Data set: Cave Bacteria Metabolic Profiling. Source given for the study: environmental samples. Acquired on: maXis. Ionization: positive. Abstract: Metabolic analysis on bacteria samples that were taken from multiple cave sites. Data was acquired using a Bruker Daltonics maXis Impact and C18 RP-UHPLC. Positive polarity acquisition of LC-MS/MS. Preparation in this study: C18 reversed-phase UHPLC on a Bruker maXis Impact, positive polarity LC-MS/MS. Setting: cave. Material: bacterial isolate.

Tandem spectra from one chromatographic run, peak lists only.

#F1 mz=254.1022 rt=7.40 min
#m/z,Intensität
87.0460,26
101.0613,14
112.0783,24
131.0884,22
143.0847,15
172.0997,29
184.0326,20
185.1334,23
213.0385,100
214.0394,18

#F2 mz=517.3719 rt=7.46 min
#m/z,Intensität
128.0586,7
148.9827,7
172.0974,13
174.1286,8
200.9694,9
278.0472,7
321.2507,8
332.2246,8
455.1683,9
517.3757,100

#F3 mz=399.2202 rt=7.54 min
#m/z,Intensität
101.0618,38
105.0715,60
125.0956,37
149.0630,39
159.0114,100
172.0775,60
313.1836,71
314.1848,40
335.2245,35
399.2205,81

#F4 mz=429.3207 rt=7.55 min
#m/z,Intensität
123.1379,8
126.9981,8
158.9637,7
248.0634,7
285.1458,7
296.9980,7
311.3016,22
312.2988,12
350.2605,7
429.3184,100

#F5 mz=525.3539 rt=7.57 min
#m/z,Intensität
172.0991,4
240.0849,2
254.1084,2
297.2436,5
389.2546,3
447.2943,3
448.3095,2
505.3326,3
523.4690,3
525.3538,100

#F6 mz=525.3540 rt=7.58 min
#m/z,Intensität
117.0947,2
254.1078,2
313.2043,2
331.2077,3
389.2507,3
447.2904,4
447.3429,2
505.3354,3
505.3414,2
525.3538,100

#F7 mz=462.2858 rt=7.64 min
#m/z,Intensität
150.1305,12
181.1232,52
208.1357,30
209.1362,12
226.1476,20
290.1367,12
350.1635,14
402.2621,35
403.2729,8
462.2825,100

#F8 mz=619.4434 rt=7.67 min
#m/z,Intensität
91.0570,3
343.2262,4
376.2440,4
393.9744,3
413.9842,4
540.0070,7
566.3406,6
602.7358,4
617.2875,5
619.4448,100

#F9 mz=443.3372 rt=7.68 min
#m/z,Intensität
87.0443,7
136.0785,6
176.0912,5
179.1377,6
191.1091,15
226.0905,7
248.0384,6
342.2011,7
347.2278,6
443.3383,100

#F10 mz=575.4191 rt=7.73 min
#m/z,Intensität
158.0832,7
164.9272,6
233.0905,6
287.1639,6
301.1480,9
327.2300,6
516.3285,6
572.3333,7
573.3499,6
575.4164,100

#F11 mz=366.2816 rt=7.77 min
#m/z,Intensität
172.0781,100
173.0803,12
366.2800,11

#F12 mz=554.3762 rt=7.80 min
#m/z,Intensität
110.1022,4
216.1424,4
234.1505,5
244.1430,5
262.1436,4
308.1528,10
529.3707,4
551.5012,4
552.5108,6
554.3761,100

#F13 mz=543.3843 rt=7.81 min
#m/z,Intensität
117.0920,43
313.1994,29
332.2240,29
389.2537,100
390.2574,29
447.2974,82
448.2992,32
487.3258,31
503.3241,30
505.3394,44

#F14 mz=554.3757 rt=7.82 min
#m/z,Intensität
109.1032,4
117.0911,2
217.1496,2
234.1488,3
262.1468,2
331.2137,3
371.2370,2
505.3376,3
551.5087,3
554.3768,100

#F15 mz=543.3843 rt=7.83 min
#m/z,Intensität
117.0928,83
313.2054,34
331.2137,73
371.2392,43
389.2549,100
390.2537,38
447.2967,89
448.3071,32
505.3399,84
506.3425,40

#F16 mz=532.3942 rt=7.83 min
#m/z,Intensität
87.0458,95
108.0878,54
117.0930,55
118.0923,35
157.1262,37
175.1331,60
233.1748,37
251.1873,34
309.2334,33
532.3933,100

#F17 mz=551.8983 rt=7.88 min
#m/z,Intensität
81.0706,97
95.0883,73
137.1336,83
216.1382,80
244.1406,60
278.1444,68
308.1519,73
447.3011,100
505.3409,67
549.3452,69

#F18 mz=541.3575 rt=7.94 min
#m/z,Intensität
97.0658,46
237.1153,94
293.1776,42
355.1562,32
373.1660,73
411.2180,29
429.2327,100
430.2358,30
467.2809,24
485.2950,31

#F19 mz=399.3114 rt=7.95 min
#m/z,Intensität
129.0237,10
135.1112,7
137.1350,7
159.1071,7
183.1537,7
304.1322,7
314.1417,8
355.3053,8
397.3331,11
399.3121,100

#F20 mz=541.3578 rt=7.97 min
#m/z,Intensität
97.0676,52
237.1151,96
275.1653,45
293.1791,40
373.1646,57
411.2181,40
429.2310,100
447.2975,42
467.2783,42
539.2793,53

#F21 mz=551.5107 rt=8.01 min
#m/z,Intensität
81.0728,51
85.1049,36
108.0904,33
177.1164,36
207.1488,37
237.0281,34
350.2873,36
368.1896,37
481.2644,36
551.5043,100

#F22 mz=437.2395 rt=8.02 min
#m/z,Intensität
95.0841,7
151.0771,7
187.0304,7
204.9944,7
212.0874,7
220.0611,7
261.8795,7
331.1360,7
435.2747,7
437.2403,100

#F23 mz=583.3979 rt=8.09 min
#m/z,Intensität
117.0923,2
133.0870,2
211.0995,4
212.1011,2
336.1864,2
371.2317,2
389.2475,3
505.3391,2
563.3758,2
583.3967,100

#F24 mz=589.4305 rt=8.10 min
#m/z,Intensität
172.0995,8
173.1091,5
176.1546,6
184.8871,11
221.1179,5
248.1764,6
307.1624,5
360.1663,5
391.2010,5
589.4327,100

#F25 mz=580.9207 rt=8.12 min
#m/z,Intensität
87.0454,55
211.1036,52
214.8579,39
313.2039,48
327.2397,40
331.2156,100
389.2513,83
390.2610,43
447.2983,83
505.3518,52

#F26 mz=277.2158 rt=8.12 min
#m/z,Intensität
96.9422,13
97.1047,11
149.0253,100
154.1392,9
159.0494,10
171.1204,9
184.9010,9
190.1437,9
223.1206,9
241.1342,12

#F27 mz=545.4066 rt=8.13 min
#m/z,Intensität
163.1518,4
172.1018,4
245.1606,5
252.8960,4
268.1181,5
332.9650,4
349.1830,4
522.9911,4
528.4650,7
545.4081,100

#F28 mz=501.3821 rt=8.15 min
#m/z,Intensität
137.9893,5
165.0560,4
243.0739,4
258.1424,4
300.2037,4
301.1425,5
305.1685,4
308.1985,4
329.7957,4
501.3803,100

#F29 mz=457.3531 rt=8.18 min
#m/z,Intensität
116.0714,4
119.0847,4
158.0883,4
166.9364,4
169.0465,4
184.8893,4
244.0167,4
258.2315,4
355.2078,5
457.3546,100

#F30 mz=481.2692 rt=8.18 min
#m/z,Intensität
182.9735,9
205.0484,8
264.9347,8
327.2444,8
343.2269,8
344.8506,8
369.2048,15
369.2307,16
411.7935,8
481.2652,100

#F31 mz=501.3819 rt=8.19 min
#m/z,Intensität
121.0384,14
137.0614,13
158.9667,13
172.0996,17
183.0704,19
184.8879,17
195.0703,20
211.0638,13
496.2795,13
501.3804,100

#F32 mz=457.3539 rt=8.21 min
#m/z,Intensität
165.1664,9
172.0988,17
188.0662,8
266.2011,8
319.2496,10
324.8072,8
327.2335,10
400.2380,9
417.3544,8
457.3536,100

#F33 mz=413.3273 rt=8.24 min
#m/z,Intensität
107.0883,11
126.0961,8
135.9304,8
162.9095,8
172.0998,12
231.2157,9
257.1721,8
328.0756,8
372.1939,10
413.3289,100

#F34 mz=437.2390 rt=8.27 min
#m/z,Intensität
141.9968,7
153.0602,7
172.0943,9
175.0247,7
184.8887,11
194.1168,8
197.8150,7
203.0352,7
327.2875,8
437.2401,100

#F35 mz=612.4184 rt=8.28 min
#m/z,Intensität
117.0915,4
175.1351,5
182.0818,4
225.1144,4
228.0869,5
371.2374,4
382.2256,5
420.1733,4
555.3996,4
612.4207,100

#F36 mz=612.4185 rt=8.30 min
#m/z,Intensität
175.1378,4
252.1536,2
389.2538,6
429.2834,2
447.3023,2
505.3417,4
554.4117,2
563.3876,3
597.1808,2
612.4188,100

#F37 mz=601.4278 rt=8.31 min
#m/z,Intensität
117.0929,39
175.1341,22
195.1103,19
233.1774,30
313.1970,27
331.2163,49
389.2534,100
447.2977,97
505.3401,58
563.3845,52

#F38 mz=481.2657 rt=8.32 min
#m/z,Intensität
90.9736,8
111.9054,9
172.1010,10
175.0615,10
223.1028,8
263.2515,8
314.0710,10
344.2933,9
433.3713,8
481.2674,100

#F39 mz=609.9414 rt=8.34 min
#m/z,Intensität
117.0923,60
255.1594,44
291.2204,33
313.2047,61
389.2541,80
447.2982,100
487.3275,45
505.3403,87
506.3441,31
563.3867,45

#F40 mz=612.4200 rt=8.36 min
#m/z,Intensität
233.1774,1
331.2117,2
389.2540,2
390.2523,2
447.2968,1
448.3013,1
505.3392,3
563.3747,1
610.4277,1
612.4211,100

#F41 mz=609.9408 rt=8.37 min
#m/z,Intensität
175.1361,33
313.2026,24
331.2120,37
367.0351,25
389.2560,94
429.2826,44
447.2954,46
448.3029,39
505.3434,31
563.3809,100

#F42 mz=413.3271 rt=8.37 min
#m/z,Intensität
81.0718,13
125.0382,11
173.0450,10
184.8886,10
191.1155,11
195.0571,11
222.9844,11
353.7897,11
410.4744,11
413.3288,100

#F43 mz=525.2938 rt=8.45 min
#m/z,Intensität
97.1029,8
102.0958,8
109.1013,8
184.8934,17
186.1087,8
202.0706,8
301.1401,10
353.2064,8
387.2498,10
525.2972,100

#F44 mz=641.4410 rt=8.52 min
#m/z,Intensität
162.9082,3
172.1039,2
245.0024,2
313.1934,3
386.3589,2
389.2578,2
429.2934,2
447.3021,3
505.3439,2
641.4417,100

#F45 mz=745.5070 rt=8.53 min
#m/z,Intensität
176.9884,5
195.0053,100
197.0118,5
551.5117,13
552.5130,12
553.5050,5
573.5001,4
591.5002,4
745.5123,19

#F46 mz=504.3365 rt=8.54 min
#m/z,Intensität
184.8952,30
190.1217,30
236.1338,29
254.1421,23
332.1847,25
393.2079,27
416.7747,21
437.2318,35
444.3161,51
504.3351,100

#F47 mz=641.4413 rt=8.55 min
#m/z,Intensität
100.0834,2
117.0929,2
184.8856,3
331.2114,2
389.2487,4
447.2938,4
505.3438,4
563.3864,2
634.5387,2
641.4420,100

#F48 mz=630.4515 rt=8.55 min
#m/z,Intensität
233.1785,38
313.2034,43
331.2135,37
389.2571,85
447.3010,100
503.3230,38
505.3393,69
506.3443,45
563.3881,45
621.4291,43

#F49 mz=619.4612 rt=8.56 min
#m/z,Intensität
87.0487,35
99.0856,30
108.0869,69
115.0757,46
117.0923,100
175.1338,33
291.9505,31
331.9539,32
395.9568,47
451.2480,31

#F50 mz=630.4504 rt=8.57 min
#m/z,Intensität
117.0924,64
175.1358,43
331.2123,41
389.2549,100
447.2977,84
448.3062,35
505.3412,73
506.3427,44
563.3806,51
621.4293,33

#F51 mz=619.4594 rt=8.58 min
#m/z,Intensität
87.0465,44
108.0908,67
115.0764,100
117.0936,70
157.1242,66
415.9847,36
475.9997,41
477.9969,37
540.0297,40
617.4742,59

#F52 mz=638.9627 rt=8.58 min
#m/z,Intensität
117.0925,75
172.0974,46
283.2772,48
331.2175,83
389.2582,100
447.2969,64
448.3002,53
563.3826,82
621.4306,46
636.4010,47

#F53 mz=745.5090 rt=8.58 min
#m/z,Intensität
95.0875,6
176.9933,5
195.0057,100
475.2405,5
551.5064,21
552.5157,11
553.5219,5
573.4981,5
574.4932,5
745.5051,17

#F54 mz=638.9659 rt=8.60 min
#m/z,Intensität
117.0959,79
215.1794,42
313.1981,59
331.2147,49
371.2403,39
389.2560,100
447.3015,94
505.3382,88
563.3774,65
636.4177,46

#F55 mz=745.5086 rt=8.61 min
#m/z,Intensität
123.1189,5
195.0062,100
197.0099,5
475.2595,6
551.5092,13
552.5169,6
745.5055,16

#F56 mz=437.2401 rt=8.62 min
#m/z,Intensität
94.0714,8
107.0887,9
109.0673,9
184.8923,22
185.8978,8
195.0214,8
267.1129,8
373.1506,8
430.8812,8
437.2414,100

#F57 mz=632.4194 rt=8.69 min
#m/z,Intensität
348.1413,11
460.2718,34
461.2775,9
520.2958,17
521.2954,7
572.3993,31
573.4028,12
575.3577,6
630.4037,8
632.4213,100

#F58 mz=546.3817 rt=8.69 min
#m/z,Intensität
249.1046,7
304.1182,8
322.1284,13
323.1940,7
377.1930,8
432.2405,12
434.2500,17
435.2564,17
437.2146,8
546.3831,100

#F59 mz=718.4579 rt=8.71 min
#m/z,Intensität
195.0055,11
334.1683,6
374.1596,5
486.2904,7
520.2678,8
546.3107,10
598.4160,7
606.3369,6
658.4362,29
718.4579,100

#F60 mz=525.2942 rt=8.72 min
#m/z,Intensität
90.9833,9
172.0988,14
189.1667,9
192.1428,19
254.1039,12
264.1269,19
393.2229,10
522.6063,11
523.3218,18
525.2950,100

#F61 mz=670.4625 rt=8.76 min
#m/z,Intensität
173.1014,3
255.1623,3
331.2194,3
389.2550,5
447.2899,3
505.3367,4
563.3792,3
577.5476,3
667.4119,3
670.4641,100

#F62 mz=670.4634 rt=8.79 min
#m/z,Intensität
115.0819,3
117.0946,4
172.0988,3
331.2088,3
389.2548,3
447.3048,4
505.3418,4
563.3768,2
667.4023,3
670.4653,100

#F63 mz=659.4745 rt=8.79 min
#m/z,Intensität
117.0933,40
175.1331,42
255.1613,39
331.2118,60
371.2424,48
389.2592,56
447.2982,100
505.3399,62
506.3459,42
563.3812,64

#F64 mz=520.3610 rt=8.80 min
#m/z,Intensität
89.0656,23
144.0731,28
172.0987,24
251.0494,30
263.1164,27
307.1125,25
308.1169,27
362.1946,19
363.1813,100
517.2234,23

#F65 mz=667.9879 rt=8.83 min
#m/z,Intensität
117.0941,92
175.1333,36
313.2008,37
389.2541,56
447.2963,91
497.2849,35
505.3425,100
563.3726,63
564.3909,40
621.4319,38

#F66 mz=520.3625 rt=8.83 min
#m/z,Intensität
185.1107,48
214.9937,48
216.1047,57
236.1318,57
264.1318,47
307.1157,100
346.7845,52
363.1776,90
419.2293,55
419.2602,73

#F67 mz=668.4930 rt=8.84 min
#m/z,Intensität
117.0925,61
175.1353,68
233.1763,46
331.2156,69
389.2553,96
429.2847,47
447.3013,100
448.2993,69
563.3824,71
621.4276,69

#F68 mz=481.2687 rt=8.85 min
#m/z,Intensität
133.0544,6
137.0321,7
150.1317,6
172.1022,10
178.1244,6
228.2334,6
235.1026,6
300.3365,7
399.2872,6
481.2693,100

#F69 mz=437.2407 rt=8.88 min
#m/z,Intensität
83.0222,8
105.0723,10
151.0413,8
160.0805,9
172.0823,8
172.1006,16
238.0772,8
255.0898,8
307.1226,8
437.2406,100

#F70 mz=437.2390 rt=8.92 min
#m/z,Intensität
120.0933,8
131.1047,7
163.1493,8
184.8868,11
226.9555,8
267.1270,8
373.1993,7
435.2177,8
435.3104,8
437.2388,100

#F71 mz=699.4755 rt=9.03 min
#m/z,Intensität
117.0920,2
172.0983,2
233.1705,2
377.3888,2
389.2428,3
505.3290,3
563.3759,3
622.4297,2
676.3550,2
699.4758,100

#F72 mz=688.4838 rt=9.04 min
#m/z,Intensität
117.0908,87
175.1301,41
313.1989,28
389.2533,100
429.2867,30
447.2914,84
505.3361,64
506.3326,37
563.3734,66
621.4151,52

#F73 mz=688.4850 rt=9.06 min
#m/z,Intensität
117.0912,56
233.1749,47
313.2003,40
389.2489,90
447.2937,70
448.2925,45
503.3136,32
563.3766,100
621.4137,48
622.4199,33

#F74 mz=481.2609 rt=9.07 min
#m/z,Intensität
111.1318,8
121.1006,8
147.8990,9
175.0702,9
197.1230,8
200.8524,9
262.2371,8
346.8617,8
479.3296,10
481.2623,100

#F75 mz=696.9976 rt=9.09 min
#m/z,Intensität
81.0744,53
117.0908,50
175.1316,44
186.1220,57
190.9016,100
233.1747,44
389.2513,93
447.2877,91
506.3360,61
563.3754,81

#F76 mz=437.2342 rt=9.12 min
#m/z,Intensität
121.0851,8
147.1215,10
150.0266,9
174.0406,8
177.1673,8
184.8884,19
259.0917,10
335.1048,9
432.7461,8
437.2369,100

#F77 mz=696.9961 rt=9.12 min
#m/z,Intensität
117.0929,77
235.1347,82
313.2016,61
389.2549,65
447.2874,85
505.3300,85
525.2869,61
563.3677,100
564.3832,62
678.4656,63

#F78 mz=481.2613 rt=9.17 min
#m/z,Intensität
137.1323,6
184.8951,7
185.0995,6
191.0037,7
205.1092,6
228.1439,6
254.0965,6
335.0475,6
343.2220,7
481.2638,100

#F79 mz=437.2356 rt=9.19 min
#m/z,Intensität
85.9827,6
93.1296,7
101.0628,6
184.8855,14
242.2875,6
253.8773,6
268.1102,6
365.2505,6
435.1853,6
437.2349,100

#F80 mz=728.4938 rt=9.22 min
#m/z,Intensität
115.0764,4
184.8931,5
195.0042,17
389.2520,5
447.2929,5
537.4859,7
621.4136,4
680.4662,5
726.4741,5
728.4968,100

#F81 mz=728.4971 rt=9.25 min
#m/z,Intensität
157.1260,3
195.0039,7
233.1758,5
313.1962,4
331.2129,4
505.3307,5
553.5078,3
563.3704,3
621.4349,5
728.4989,100

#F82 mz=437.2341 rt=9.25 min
#m/z,Intensität
93.0722,8
113.0618,10
154.0761,9
167.9946,9
184.8882,12
187.1197,10
373.3378,8
403.3525,9
415.6750,8
437.2350,100

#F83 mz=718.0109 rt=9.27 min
#m/z,Intensität
117.0911,40
175.1355,43
195.0083,59
371.2390,41
389.2473,100
447.2865,93
505.3362,66
563.3785,41
622.4109,40
679.4769,42

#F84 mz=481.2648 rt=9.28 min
#m/z,Intensität
94.9865,8
137.1336,7
172.0950,10
178.0953,7
181.0815,9
251.1208,6
254.1047,6
345.8085,6
467.2483,6
481.2644,100

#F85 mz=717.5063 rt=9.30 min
#m/z,Intensität
186.1172,39
195.0063,47
313.2000,29
389.2466,100
447.2915,63
448.3006,41
505.3339,44
563.3725,37
564.3883,29
621.4149,70

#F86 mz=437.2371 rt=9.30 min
#m/z,Intensität
86.0622,11
97.0628,9
111.0859,9
112.0854,9
125.0970,8
133.0996,8
145.1036,8
311.2986,8
434.3689,9
437.2362,100

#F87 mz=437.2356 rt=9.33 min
#m/z,Intensität
87.0422,7
93.0358,7
119.0922,7
137.0601,8
137.1020,7
161.1304,7
291.2753,7
292.1750,6
303.2632,7
437.2344,100

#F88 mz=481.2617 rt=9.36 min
#m/z,Intensität
58.0752,6
99.0645,7
110.0615,7
158.0837,6
172.0994,7
291.1393,6
420.1202,7
479.3069,12
479.3353,7
481.2615,100

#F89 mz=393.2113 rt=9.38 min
#m/z,Intensität
99.0447,12
111.0835,10
126.0567,10
163.1170,10
164.1163,11
225.8075,11
308.1459,10
391.1993,12
391.2821,10
393.2103,100

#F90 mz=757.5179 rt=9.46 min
#m/z,Intensität
172.0945,5
331.2065,7
389.2486,6
563.4139,4
604.4114,5
679.4678,6
724.2561,4
755.4680,5
755.4864,6
757.5173,100

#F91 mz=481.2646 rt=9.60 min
#m/z,Intensität
109.1001,6
121.1027,6
252.1257,7
254.1069,6
305.2808,7
423.8031,7
434.3563,6
435.2723,7
479.3410,7
481.2607,100

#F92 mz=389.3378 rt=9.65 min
#m/z,Intensität
110.1155,11
121.0343,11
141.0728,14
149.0231,100
209.1566,11
241.1715,10
256.1785,11
343.3084,11
387.3318,19
389.3348,27

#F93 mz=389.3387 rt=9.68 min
#m/z,Intensität
131.9765,12
149.0247,100
158.9675,10
175.1175,10
261.1469,10
265.2133,11
348.2884,10
387.2349,14
387.2832,12
389.3375,35

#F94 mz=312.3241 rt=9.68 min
#m/z,Intensität
97.1018,8
98.9933,10
116.1096,14
121.1027,13
159.0778,13
173.0979,14
201.0862,8
241.0977,8
268.0469,9
312.3259,100

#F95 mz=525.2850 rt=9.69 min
#m/z,Intensität
135.1190,12
172.0977,16
175.1149,8
229.0782,9
313.7121,9
442.7945,10
464.3241,11
481.3871,10
522.6129,12
525.2879,100

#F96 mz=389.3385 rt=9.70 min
#m/z,Intensität
88.0781,10
128.0711,10
135.0069,9
149.0232,100
150.0261,15
184.8864,13
184.9720,9
314.0888,9
387.2357,10
389.3361,30

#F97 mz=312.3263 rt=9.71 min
#m/z,Intensität
87.0421,10
95.0838,10
98.9847,14
107.0820,9
109.1018,10
123.1147,11
141.0847,10
310.1555,10
310.2430,10
312.3257,100

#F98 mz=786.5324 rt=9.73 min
#m/z,Intensität
98.1052,6
150.0606,6
157.1050,8
172.0964,11
186.1254,6
233.1684,8
621.4239,6
679.4586,7
784.9739,7
786.5381,100

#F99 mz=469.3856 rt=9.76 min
#m/z,Intensität
154.1303,8
172.0969,11
173.0980,7
180.9889,8
184.8869,11
315.2951,8
403.3978,7
431.3890,8
467.5363,12
469.3831,100

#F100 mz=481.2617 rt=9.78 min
#m/z,Intensität
111.1153,6
116.0725,6
123.1217,6
133.0890,7
151.1076,6
217.0793,5
346.7958,7
375.1379,5
425.3320,6
481.2616,100

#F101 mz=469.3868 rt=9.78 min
#m/z,Intensität
135.0846,13
158.0869,12
162.9967,15
164.9326,12
172.0962,18
192.0712,13
197.1066,14
209.0855,12
466.5373,17
469.3855,100

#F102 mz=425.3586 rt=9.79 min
#m/z,Intensität
72.0243,7
87.0442,9
97.1000,8
111.1194,7
135.1258,8
186.9022,7
205.0808,8
284.8587,9
423.2162,7
425.3587,100

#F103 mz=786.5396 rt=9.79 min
#m/z,Intensität
117.0942,7
143.9184,10
186.1289,8
215.1739,7
389.2656,14
447.3047,8
562.1475,8
563.3716,8
732.8463,8
786.5415,100

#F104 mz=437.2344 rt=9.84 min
#m/z,Intensität
108.8447,9
123.1156,9
145.1054,9
149.0236,13
159.1127,9
163.1535,10
172.1018,13
186.1140,10
195.1294,9
437.2342,100

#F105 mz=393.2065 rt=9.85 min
#m/z,Intensität
83.0895,9
109.0999,13
119.0875,9
123.1193,10
149.0240,51
158.0844,19
172.0981,13
202.0906,9
391.1778,11
393.2088,100

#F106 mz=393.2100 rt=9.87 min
#m/z,Intensität
68.9022,13
148.9959,15
149.0235,64
153.0632,14
155.0098,13
173.0663,14
174.1060,13
175.9179,15
233.1302,13
393.2101,100

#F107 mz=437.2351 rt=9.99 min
#m/z,Intensität
99.0566,8
101.0609,8
149.0252,15
186.1106,15
261.2620,7
264.2044,7
339.8268,8
389.3295,10
435.2202,10
437.2360,100

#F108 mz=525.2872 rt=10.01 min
#m/z,Intensität
172.0991,11
190.8744,9
190.9032,9
255.1016,11
303.2180,8
316.1498,7
443.2592,7
494.3367,8
523.2580,9
525.2867,100

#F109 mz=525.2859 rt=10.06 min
#m/z,Intensität
87.0476,9
95.0829,10
138.1323,8
173.0820,11
442.8024,8
459.1382,8
461.4323,9
477.3711,10
523.2731,9
525.2879,100

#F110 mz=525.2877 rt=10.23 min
#m/z,Intensität
94.0779,18
107.9699,10
133.1026,12
151.1098,10
190.9074,12
221.8791,11
382.9705,10
389.3218,10
483.3917,12
525.2888,100

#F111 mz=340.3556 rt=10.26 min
#m/z,Intensität
93.0701,14
102.0903,12
109.1000,7
119.0854,7
134.0166,6
198.0756,6
198.1147,7
218.8217,6
231.0769,6
340.3569,100

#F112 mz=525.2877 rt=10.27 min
#m/z,Intensität
172.0960,10
182.1683,12
190.9032,10
207.0776,11
207.1749,11
213.9124,13
245.2325,10
296.1255,10
363.2736,11
525.2875,100

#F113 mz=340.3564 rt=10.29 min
#m/z,Intensität
93.0722,9
122.1024,8
124.1050,11
156.1457,9
208.1120,9
234.1364,9
263.2007,9
284.2991,14
338.3439,12
340.3577,100

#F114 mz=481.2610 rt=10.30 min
#m/z,Intensität
87.0459,9
129.0698,9
149.1356,9
181.0863,8
215.1241,8
217.0936,9
218.9810,9
254.0994,10
479.2440,14
481.2602,100

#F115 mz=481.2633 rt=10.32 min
#m/z,Intensität
109.1043,9
137.0972,11
143.1489,8
159.0679,9
231.2829,9
254.1120,16
270.1111,8
461.4420,11
479.2537,9
481.2605,100

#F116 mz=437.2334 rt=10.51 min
#m/z,Intensität
111.0773,15
149.1393,16
153.1421,16
172.0988,19
186.1091,22
204.1079,16
271.0414,15
328.1908,16
351.1852,15
437.2371,100

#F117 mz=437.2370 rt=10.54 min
#m/z,Intensität
145.1031,9
166.9935,9
184.8908,9
187.0287,12
187.1122,10
268.1122,17
301.2132,9
435.2075,13
435.2365,13
437.2313,100

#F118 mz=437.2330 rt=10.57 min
#m/z,Intensität
111.1148,10
161.0998,11
169.1324,13
190.9812,10
211.0815,10
241.1654,11
352.8062,11
359.1783,10
435.2162,13
437.2364,100
